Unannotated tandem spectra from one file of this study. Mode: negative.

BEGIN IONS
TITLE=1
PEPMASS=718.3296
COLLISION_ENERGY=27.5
61.987 100
171.102 5
END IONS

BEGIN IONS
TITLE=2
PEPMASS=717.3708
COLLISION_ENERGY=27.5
59.013 12
61.987 50
71.012 8
83.049 7
97.028 6
101.023 9
109.065 25
163.112 16
171.102 10
207.102 76
209.118 43
211.133 23
225.113 24
227.130 8
253.093 20
273.171 100
461.203 8
717.371 27
END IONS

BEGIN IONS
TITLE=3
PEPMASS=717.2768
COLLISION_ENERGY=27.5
59.013 6
71.013 5
123.008 4
125.023 8
137.023 11
151.003 21
155.070 21
166.026 63
167.032 5
169.014 8
177.019 3
181.050 75
285.041 10
301.000 4
387.108 18
402.131 9
417.155 100
418.158 10
END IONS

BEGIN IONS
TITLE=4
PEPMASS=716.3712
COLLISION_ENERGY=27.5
61.987 100
END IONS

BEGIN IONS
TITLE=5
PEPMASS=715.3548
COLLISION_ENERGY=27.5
59.013 24
71.013 8
89.023 6
101.023 6
109.065 26
163.112 14
183.138 10
207.102 67
211.134 100
225.113 30
235.081 5
253.092 9
401.234 16
461.205 10
637.323 29
638.322 5
655.333 31
656.338 5
END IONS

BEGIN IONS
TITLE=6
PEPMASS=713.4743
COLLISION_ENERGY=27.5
59.012 1
71.013 1
83.049 1
96.959 1
123.007 1
125.023 2
139.003 1
155.146 1
169.013 3
185.808 1
230.200 1
255.029 1
285.041 4
300.999 1
465.068 1
677.498 4
678.495 1
713.474 100
END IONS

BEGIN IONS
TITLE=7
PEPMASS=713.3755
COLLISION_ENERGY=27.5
59.013 17
89.023 3
101.023 3
167.107 3
183.139 7
195.139 6
205.123 7
211.133 100
212.137 7
223.134 68
224.136 5
235.082 3
253.092 6
447.224 7
459.224 9
END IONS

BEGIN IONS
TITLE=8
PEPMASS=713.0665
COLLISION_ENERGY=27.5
79.956 3
96.959 100
301.035 11
END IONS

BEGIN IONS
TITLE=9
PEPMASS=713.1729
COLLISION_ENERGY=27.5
59.012 4
125.023 4
169.013 5
299.991 58
300.999 100
302.003 8
463.051 5
713.173 41
END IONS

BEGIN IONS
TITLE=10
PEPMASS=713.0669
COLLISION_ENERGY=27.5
79.956 3
96.959 100
300.028 5
615.099 7
END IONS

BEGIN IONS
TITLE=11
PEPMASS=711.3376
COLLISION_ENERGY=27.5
59.013 100
61.987 20
71.013 32
85.028 10
89.023 38
101.023 23
113.023 15
119.034 18
125.023 9
161.045 12
179.055 17
197.117 47
209.118 88
211.133 34
227.129 23
489.356 14
651.413 22
711.336 23
END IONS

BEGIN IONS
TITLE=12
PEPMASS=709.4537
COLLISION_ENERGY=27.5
59.013 100
78.958 8
152.995 11
201.113 11
209.118 24
263.202 16
277.217 16
473.180 10
END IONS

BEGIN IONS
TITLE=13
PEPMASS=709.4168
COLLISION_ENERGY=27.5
59.013 6
71.012 3
83.049 3
101.023 3
209.118 74
210.121 4
227.128 9
235.082 6
253.093 9
263.202 100
264.205 7
END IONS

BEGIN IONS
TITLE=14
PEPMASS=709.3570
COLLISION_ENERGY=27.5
59.013 16
71.013 6
101.023 5
171.101 5
181.087 4
183.138 11
199.097 29
207.102 8
209.117 5
211.133 100
212.137 5
225.112 7
235.082 6
253.092 7
447.224 4
611.309 7
629.317 6
709.358 5
END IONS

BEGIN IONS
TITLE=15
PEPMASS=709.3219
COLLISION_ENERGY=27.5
59.013 12
61.987 5
71.013 6
83.049 4
101.023 4
125.023 17
169.014 14
171.102 4
199.133 4
207.101 4
209.118 100
210.121 7
211.133 5
227.129 30
253.093 9
300.999 4
445.207 6
637.323 6
END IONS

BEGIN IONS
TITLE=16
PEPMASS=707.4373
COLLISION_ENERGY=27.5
59.013 5
71.013 3
78.958 7
101.023 3
109.065 3
152.995 9
183.138 6
207.102 5
211.133 89
212.137 5
225.113 4
235.082 5
253.093 9
277.217 100
278.221 9
453.153 7
END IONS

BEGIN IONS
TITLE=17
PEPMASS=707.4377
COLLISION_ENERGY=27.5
59.013 4
183.138 6
211.133 100
212.137 6
253.093 9
277.217 92
278.220 9
END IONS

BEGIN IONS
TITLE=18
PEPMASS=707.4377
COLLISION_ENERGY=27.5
59.013 4
183.138 6
211.133 100
212.137 5
235.082 3
253.093 8
277.217 79
278.221 8
END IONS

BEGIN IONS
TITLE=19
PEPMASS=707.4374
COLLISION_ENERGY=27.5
59.013 7
71.013 3
78.958 7
152.995 10
183.139 5
207.102 3
209.118 5
211.133 74
212.137 4
225.113 4
235.082 4
253.093 9
277.217 100
278.221 13
453.153 4
471.164 9
END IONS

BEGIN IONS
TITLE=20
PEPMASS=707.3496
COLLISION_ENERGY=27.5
59.013 36
61.987 42
71.013 33
78.958 7
85.028 6
89.023 25
96.959 6
101.023 28
111.081 10
113.023 10
119.034 9
125.023 9
195.139 6
235.082 7
291.197 100
292.201 7
397.134 16
415.145 14
END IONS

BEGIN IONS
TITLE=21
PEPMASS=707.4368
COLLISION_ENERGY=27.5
59.013 10
71.013 4
78.958 7
101.023 4
152.995 11
183.138 5
209.118 10
210.121 6
211.134 76
212.137 4
225.113 4
235.082 4
253.093 8
277.217 100
278.221 15
279.223 5
453.153 4
471.163 7
END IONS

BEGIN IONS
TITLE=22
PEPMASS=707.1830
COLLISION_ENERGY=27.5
85.028 5
103.979 4
107.133 5
134.037 6
135.044 68
179.034 60
189.046 5
191.056 100
195.037 4
234.866 5
353.088 36
END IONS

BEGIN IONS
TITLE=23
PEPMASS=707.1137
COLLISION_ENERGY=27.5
79.956 3
96.959 100
END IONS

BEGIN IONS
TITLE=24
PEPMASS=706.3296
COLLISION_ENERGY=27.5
61.987 100
183.138 5
209.118 7
210.121 3
674.348 6
END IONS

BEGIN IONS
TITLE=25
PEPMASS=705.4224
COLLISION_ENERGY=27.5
83.049 5
163.112 4
209.118 100
210.121 5
253.093 5
277.217 54
278.221 4
END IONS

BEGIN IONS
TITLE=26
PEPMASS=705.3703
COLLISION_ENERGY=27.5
59.012 5
71.013 4
83.049 4
163.112 5
209.118 100
210.121 6
227.129 16
253.093 8
END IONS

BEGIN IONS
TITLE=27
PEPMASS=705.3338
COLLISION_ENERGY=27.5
59.013 16
71.013 13
85.028 6
87.008 100
89.023 9
96.959 8
101.023 9
113.023 6
123.008 8
125.023 21
169.014 24
197.117 5
209.118 9
381.228 10
543.281 84
544.285 11
687.323 6
705.334 9
END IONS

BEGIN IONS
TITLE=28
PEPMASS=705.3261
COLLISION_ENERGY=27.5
59.012 13
61.987 16
71.013 62
78.958 9
83.049 6
197.118 8
207.102 11
209.118 100
210.121 6
211.133 22
223.133 50
225.113 12
227.129 29
235.083 7
253.093 10
445.206 6
673.343 8
705.327 20
END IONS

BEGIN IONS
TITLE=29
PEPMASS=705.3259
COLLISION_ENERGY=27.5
59.012 16
61.987 71
71.013 46
78.958 7
101.023 7
113.024 7
197.117 12
207.102 11
209.118 77
211.133 28
223.133 100
225.112 13
227.128 23
235.081 7
459.224 17
544.480 6
673.345 10
705.327 17
END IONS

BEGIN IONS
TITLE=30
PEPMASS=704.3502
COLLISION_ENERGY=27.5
61.987 100
211.133 6
212.137 4
END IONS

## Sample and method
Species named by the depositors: Triadica sebifera
Acquired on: Q Exactive
Project: Reference metabolome of Triadica sebifera, several tissues, redundant spectra removed
